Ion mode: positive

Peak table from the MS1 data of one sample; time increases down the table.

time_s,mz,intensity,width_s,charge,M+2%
1047,655.592,8.0e1,3,-,-
1047,569.581,7.7e1,6,-,-
1047,699.640,6.7e1,5,-,-
1047,742.503,4.1e1,6,-,-
1048,670.626,9.3e1,4,-,-
1048,634.891,8.6e1,3,-,-
1048,671.633,9.9e1,7,-,-
1048,597.600,9.0e1,4,-,-
1048,546.515,8.7e1,5,-,-
1049,587.526,9.7e1,6,-,-
1049,685.637,8.3e1,5,-,-
1049,506.473,7.4e1,5,-,-
1049,466.452,4.4e1,3,-,-
1049,877.846,4.4e1,4,-,-
1049,530.849,3.1e1,4,-,-
1049,687.665,1.0e2,4,-,-
1049,702.863,9.3e1,7,-,-
1049,355.293,3.1e1,3,-,-
1050,643.595,9.2e1,5,-,-
1050,698.649,8.6e1,8,-,-
1050,525.510,7.8e1,3,-,-
1050,406.335,5.8e1,3,-,-
1050,496.488,8.4e1,10,-,-
1050,712.673,7.3e1,3,-,-
1050,532.480,6.6e1,11,-,-
1050,763.742,4.3e1,6,-,-
1051,551.536,1.1e2,10,-,-
1051,716.702,8.9e1,16,-,-
1051,422.366,3.4e1,5,-,-
1051,115.088,1.0e2,68,-,-
1051,508.485,9.8e1,6,-,-
1051,687.649,9.7e1,3,-,-
1051,401.948,4.5e1,10,-,-
1051,102.088,2.9e1,3,-,-
1052,677.674,1.1e2,6,-,-
1052,656.607,1.0e2,4,-,-
1052,600.544,9.6e1,9,-,-
1052,549.515,8.4e1,4,-,-
1052,541.544,7.1e1,6,-,-
1052,711.664,6.7e1,4,-,-
1052,490.446,4.0e1,4,-,-
1052,573.505,7.2e1,9,-,-
1052,557.472,6.3e1,5,-,-
1052,754.722,5.5e1,6,-,-
1052,909.800,2.2e1,4,-,-
1052,426.393,2.1e1,4,-,-
1053,642.595,1.1e2,9,-,-
1053,684.640,1.0e2,4,-,-
1053,537.513,8.3e1,6,-,-
1053,528.540,6.7e1,6,-,-
1053,667.603,5.2e1,5,-,-
1053,598.502,3.6e1,3,-,-
1053,452.413,3.2e1,3,-,-
1053,597.478,2.3e1,4,-,-
1053,147.937,2.1e1,2,-,-
1053,708.500,1.8e1,3,-,-
1053,700.674,1.1e2,17,-,-
1053,575.532,9.2e1,11,-,-
1053,689.673,8.7e1,5,-,-
1053,612.614,8.1e1,5,-,-
1053,740.702,6.1e1,4,-,-
1053,136.024,2.5e1,4,-,-
1053,149.938,2.3e1,4,-,-
1054,654.627,1.0e2,6,-,-
1054,525.520,6.8e1,3,-,-
1054,702.683,1.1e2,5,-,-
1054,589.553,1.0e2,7,-,-
1054,546.506,8.7e1,11,-,-
1054,689.656,8.6e1,4,-,-
1054,520.487,7.3e1,9,-,-
1054,726.700,7.0e1,6,-,-
1054,543.469,4.9e1,4,-,-
1054,497.480,3.6e1,6,-,-
1055,675.643,1.0e2,7,-,-
1055,657.617,9.4e1,6,-,-
1055,129.991,4.9e1,4,-,-
1055,557.455,3.6e1,4,-,-
1055,761.639,2.7e1,4,-,-
1055,692.693,1.1e2,6,-,-
1055,601.543,9.9e1,6,-,-
1055,563.531,9.7e1,9,-,-
1055,732.724,7.0e1,5,-,-
1056,687.668,7.8e1,4,-,-
1056,623.635,1.1e2,6,-,-
1056,615.558,7.5e1,3,-,-
1056,701.677,7.4e1,6,-,-
1056,703.680,6.8e1,8,-,-
1056,533.489,4.9e1,5,-,-
1056,527.546,4.5e1,3,-,-
1057,714.679,7.4e1,6,-,-
1057,669.599,6.0e1,10,-,-
1057,711.640,4.4e1,4,-,-
1057,803.765,3.2e1,6,-,-
1058,534.514,9.6e1,6,-,-
1058,728.710,7.0e1,2,-,-
1058,597.611,6.2e1,4,-,-
1058,508.481,5.5e1,4,-,-
1058,541.551,5.2e1,2,-,-
1059,682.648,8.5e1,6,-,-
1059,802.800,7.8e1,10,-,-
1059,736.729,5.4e1,4,-,-
1059,1278.743,4.3e1,4,-,-
1059,588.548,1.0e2,4,-,-
1059,1246.777,8.7e1,5,-,-
1059,591.564,8.4e1,5,-,-
1059,1382.771,6.4e1,7,-,-
1059,496.499,4.8e1,4,-,-
1059,431.917,3.2e1,5,-,-
1060,601.539,7.4e1,3,-,-
1060,809.863,6.1e1,6,-,-
1060,940.809,4.2e1,4,-,-
1060,1178.802,9.8e1,9,-,-
1060,1314.759,8.2e1,5,-,-
1060,809.877,7.1e1,11,-,-
1060,712.673,6.8e1,5,-,-
1060,612.637,6.0e1,6,-,-
1060,938.786,5.5e1,5,-,-
1060,746.758,4.6e1,6,-,-
1060,839.875,4.5e1,4,-,-
1060,776.835,2.5e1,6,-,-
1061,524.522,1.0e2,5,-,-
1061,617.577,9.4e1,4,-,-
1061,469.933,7.3e1,6,-,-
1061,1450.747,5.8e1,3,-,-
1061,1210.746,4.1e1,5,-,-
1061,656.616,9.6e1,7,-,-
1061,685.647,7.4e1,4,-,-
1061,945.861,5.6e1,6,-,-
1061,752.716,5.2e1,8,-,-
1061,896.806,3.8e1,4,-,-
1062,642.600,9.3e1,5,-,-
1062,541.543,6.6e1,4,-,-
1062,406.344,4.6e1,6,-,-
1062,586.541,9.6e1,11,-,-
1062,683.611,7.0e1,4,-,-
1062,744.704,5.6e1,3,-,-
1063,567.556,9.8e1,8,-,-
1063,563.528,8.8e1,2,-,-
1063,535.496,6.5e1,3,-,-
1063,587.506,6.0e1,4,-,-
1063,1518.711,3.4e1,3,-,-
1063,734.775,1.0e2,5,-,-
1063,589.543,9.6e1,6,-,-
1063,702.669,8.8e1,9,-,-
1063,477.425,2.6e1,5,-,-
1064,588.552,1.1e2,6,-,-
1064,614.578,1.1e2,7,-,-
1064,670.636,9.7e1,4,-,-
1064,494.467,5.2e1,8,-,-
1064,533.477,5.2e1,5,-,-
1064,675.654,1.1e2,8,-,-
1064,686.670,1.0e2,8,-,-
1064,1246.790,5.4e1,3,-,-
1064,1006.770,4.6e1,6,-,-
1064,754.718,4.3e1,3,-,-
1064,466.438,3.1e1,4,-,-
1065,574.531,1.0e2,3,-,-
1065,560.524,9.8e1,5,-,-
1065,546.496,8.1e1,9,-,-
1065,535.505,7.6e1,5,-,-
1065,498.502,6.8e1,6,-,-
1065,555.577,5.9e1,4,-,-
1065,537.919,4.8e1,3,-,-
1065,401.946,4.4e1,5,-,-
1065,544.495,4.2e1,4,-,-
1065,579.565,1.1e2,10,-,-
1065,565.554,1.1e2,10,-,-
1065,265.967,1.0e2,3,-,-
1065,657.608,9.0e1,4,-,-
1065,546.503,8.2e1,5,-,-
1065,539.535,8.1e1,7,-,-
1065,728.685,6.3e1,5,-,-
1065,741.887,6.1e1,5,-,-
1065,338.349,2.7e1,5,-,-
1065,569.469,2.5e1,4,-,-
1066,560.514,9.9e1,9,-,-
1066,643.591,8.5e1,4,-,-
1066,525.522,7.4e1,4,-,-
1066,480.440,4.9e1,4,-,-
1066,766.705,3.3e1,5,-,-
1066,105.957,2.5e1,5,-,-
1066,611.625,1.1e2,4,-,-
1066,547.495,8.1e1,5,-,-
1066,795.725,2.8e1,4,-,-
1067,706.708,1.0e2,5,-,-
1068,532.480,5.4e1,7,-,-
1069,103.958,1.1e2,5,-,-
1069,462.829,8.1e1,5,-,-
1069,537.730,3.1e1,5,-,-
1070,242.894,9.5e1,6,-,-
1070,282.919,8.2e1,3,-,-
1071,169.984,8.6e1,6,-,-
1071,287.886,7.7e1,4,-,-
1071,126.968,5.5e1,9,-,-
1072,122.963,1.9e1,10,-,-
1073,114.968,6.2e1,4,-,-
1073,400.762,1.7e1,5,-,-
1073,409.784,1.3e1,5,-,-
1073,455.772,1.2e1,4,-,-
1074,133.934,9.8e1,2,-,-
1074,421.790,2.8e1,4,-,-
1074,365.770,1.2e1,4,-,-
1075,408.795,8.4e1,6,-,-
1075,259.891,5.7e1,3,-,-
1075,110.520,4.7e1,13,-,-
1075,263.870,3.8e1,4,-,-
1075,145.928,2.9e1,3,-,-
1076,159.971,9.8e1,10,-,-
1076,147.971,8.0e1,12,-,-
1076,109.022,2.4e1,8,-,-
1076,129.965,2.0e1,4,-,-
1076,142.968,9.3e1,11,-,-
1076,112.960,6.3e1,10,-,-
1076,363.791,6.0e1,3,-,-
1076,125.972,2.8e1,3,-,-
1077,287.895,8.1e1,6,-,-
1077,151.952,2.3e1,6,-,-
1078,410.777,4.5e1,4,-,-
1078,138.003,8.4e0,4,-,-
1078,414.753,7.1e1,10,-,-
1078,125.473,3.4e1,4,-,-
1078,145.987,1.7e1,4,-,-
1079,211.928,1.8e1,4,-,-
1079,103.960,1.3e1,4,-,-
1079,139.967,8.0e1,5,-,-
1079,385.832,7.6e1,7,-,-
1079,171.998,7.1e1,10,-,-
1079,338.849,6.7e1,5,-,-
1079,134.475,2.4e1,5,-,-
1080,131.973,2.8e1,5,-,-
1080,489.742,1.3e1,6,-,-
1080,184.982,4.0e1,6,-,-
1080,579.677,2.2e1,7,-,-
1080,156.966,1.9e1,5,-,-
1080,423.784,1.2e1,5,-,-
1080,141.004,1.1e1,5,-,-
1081,603.693,2.6e1,4,-,-
1081,538.697,1.8e1,6,-,-
1081,111.519,1.2e1,6,-,-
1081,293.855,8.7e1,8,-,-
1081,111.019,8.0e1,10,-,-
1081,126.965,2.4e1,4,-,-
1081,481.742,1.7e1,4,-,-
1082,165.454,5.7e1,10,-,-
1082,124.969,1.1e1,5,-,-
1083,134.479,2.9e1,5,-,-
1083,201.001,2.0e1,5,-,-
1083,478.758,1.1e1,3,-,-
1083,287.893,1.0e2,12,-,-
1083,159.974,9.2e1,18,-,-
1083,338.844,5.6e1,5,-,-
1083,149.958,3.7e1,5,-,-
1083,122.969,1.3e1,5,-,-
1084,259.891,3.9e1,4,-,-
1084,156.972,2.6e1,6,-,-
1084,125.470,2.1e1,5,-,-
1084,139.963,5.7e1,4,-,-
1084,236.952,3.3e1,4,-,-
1084,174.958,1.4e1,6,-,-
1084,105.961,1.1e1,5,-,-
1084,322.345,6.1e0,5,-,-
1085,527.698,1.2e1,4,-,-
1085,459.738,1.2e1,5,-,-
1085,503.750,2.7e1,3,-,-
1085,110.521,2.6e1,3,-,-
1085,402.791,1.2e1,5,-,-
1086,112.016,3.5e1,4,-,-
1086,225.903,1.8e1,6,-,-
1086,327.868,8.1e0,4,-,-
1086,142.971,7.0e1,5,-,-
1087,128.954,1.0e2,16,-,-
1087,144.990,2.9e1,5,-,-
1087,453.788,2.4e1,3,-,-
1087,507.737,1.1e1,5,-,-
1087,338.837,3.9e1,4,-,-
1087,100.508,2.4e1,6,-,-
1087,211.921,7.1e0,4,-,-
1088,527.736,1.1e1,4,-,-
1089,258.890,1.1e2,7,-,-
1089,193.928,9.5e1,8,-,-
1091,153.954,1.6e1,5,-,-
1091,100.512,1.5e1,5,-,-
1091,129.960,1.3e1,5,-,-
1091,160.972,1.2e1,2,-,-
1091,366.792,6.1e0,5,-,-
1091,578.652,6.1e0,5,-,-
1092,186.964,5.7e1,6,-,-
1092,261.873,1.3e1,5,-,-
1093,311.864,1.0e1,6,-,-
1094,115.973,3.7e1,8,-,-
1095,125.463,5.1e0,3,-,-
1096,142.971,4.3e1,4,-,-
1097,156.987,1.7e1,5,-,-
1097,217.864,7.1e0,4,-,-
1097,101.957,6.1e0,6,-,-
1098,271.855,5.1e0,4,-,-
1098,387.780,3.0e0,4,-,-
1098,139.969,4.3e1,5,-,-
1098,117.938,2.8e1,6,-,-
1098,185.995,8.1e0,6,-,-
1098,129.952,6.1e0,5,-,-
1099,111.976,4.2e1,3,-,-
1099,143.969,3.4e1,4,-,-
1099,110.016,1.9e1,2,-,-
1099,100.510,1.1e1,4,-,-
1100,105.963,1.2e1,3,-,-
1100,140.955,9.1e0,5,-,-
1100,490.769,5.8e0,4,-,-
1100,293.855,2.0e1,6,-,-
1102,114.076,6.6e0,6,-,-
1102,117.932,2.2e1,4,-,-
1102,111.025,1.6e1,3,-,-
1102,131.978,1.1e1,6,-,-
1102,176.986,8.1e0,4,-,-
1103,163.947,1.3e1,5,-,-
1103,258.896,5.9e1,5,-,-
1103,115.965,1.9e1,4,-,-
1103,126.959,8.1e0,4,-,-
1103,184.984,7.9e0,4,-,-
1104,193.928,4.6e1,7,-,-
1104,263.874,2.4e1,6,-,-
1104,118.942,2.2e1,5,-,-
1104,258.893,6.0e1,4,-,-
1104,182.983,3.5e1,3,-,-
1104,191.928,6.1e0,3,-,-
1105,100.929,6.1e0,3,-,-
1105,287.891,8.4e0,4,-,-
1105,105.965,6.1e0,4,-,-
1105,381.792,4.1e0,2,-,-
1105,466.720,4.1e0,4,-,-
1105,166.453,3.0e0,4,-,-
1106,256.895,9.7e0,4,-,-
1106,151.965,9.1e0,5,-,-
1106,318.813,8.6e0,5,-,-
1106,254.866,6.1e0,3,-,-
1106,491.801,3.0e0,5,-,-
1106,559.682,2.8e0,4,-,-
1106,128.956,6.3e1,19,-,-
1106,149.046,6.1e0,5,-,-
1107,139.966,3.3e1,3,-,-
1107,451.798,5.1e0,4,-,-
1107,115.967,1.8e1,2,-,-
1107,453.802,8.3e0,5,-,-
1107,185.973,6.1e0,3,-,-
1107,110.961,4.1e0,4,-,-
1109,466.730,4.1e0,3,-,-
1109,159.974,3.9e1,12,-,-
1109,367.804,4.1e0,5,-,-
1110,116.956,6.1e0,5,-,-
1110,594.660,4.1e0,3,-,-
1110,204.964,3.0e0,4,-,-
1111,163.108,7.1e0,3,-,-
1111,310.852,1.3e1,5,-,-
1111,140.993,6.1e0,6,-,-
1111,463.752,3.0e0,7,-,-
1111,230.886,3.0e0,4,-,-
1111,128.030,2.0e0,5,-,-
1112,258.895,3.7e1,6,-,-
1112,303.910,6.1e0,5,-,-
1113,302.861,2.0e0,5,-,-
1114,156.974,8.1e0,7,-,-
1114,195.911,4.1e0,6,-,-
1114,100.931,8.8e0,9,-,-
1115,235.870,8.0e0,4,-,-
1115,126.969,7.1e0,6,-,-
1115,201.001,4.1e0,5,-,-
1115,303.870,7.8e0,6,-,-
1115,129.046,4.1e0,5,-,-
1115,426.778,3.0e0,4,-,-
1115,177.002,3.0e0,3,-,-
1116,114.081,8.1e0,7,-,-
1117,246.867,2.1e1,5,-,-
1117,143.960,3.2e1,2,-,-
1117,276.895,1.1e1,6,-,-
1118,137.964,4.1e0,6,-,-
1118,118.948,4.4e1,9,-,-
1118,186.957,2.7e1,5,-,-
1119,114.969,1.0e1,2,-,-
1119,303.858,7.1e0,3,-,-
1119,443.779,2.0e0,5,-,-
1119,452.727,3.0e0,4,-,-
1120,111.970,1.2e1,8,-,-
1120,116.945,7.1e0,3,-,-
1120,126.976,5.1e0,4,-,-
1120,103.952,4.3e0,5,-,-
1121,319.877,3.0e0,4,-,-
1121,414.748,1.2e1,5,-,-
1122,171.150,2.0e0,4,-,-
1122,293.890,3.5e0,4,-,-
1123,157.977,3.0e0,5,-,-
1123,145.935,4.3e1,7,-,-
1124,156.965,6.1e0,3,-,-
1124,184.991,6.1e0,5,-,-
1124,101.044,4.1e0,6,-,-
1125,143.965,3.7e1,8,-,-
1125,118.944,5.5e1,4,-,-
1125,149.044,1.5e1,4,-,-
1126,130.972,4.6e1,14,-,-
1126,131.932,8.1e0,7,-,-
1126,102.101,5.1e0,5,-,-
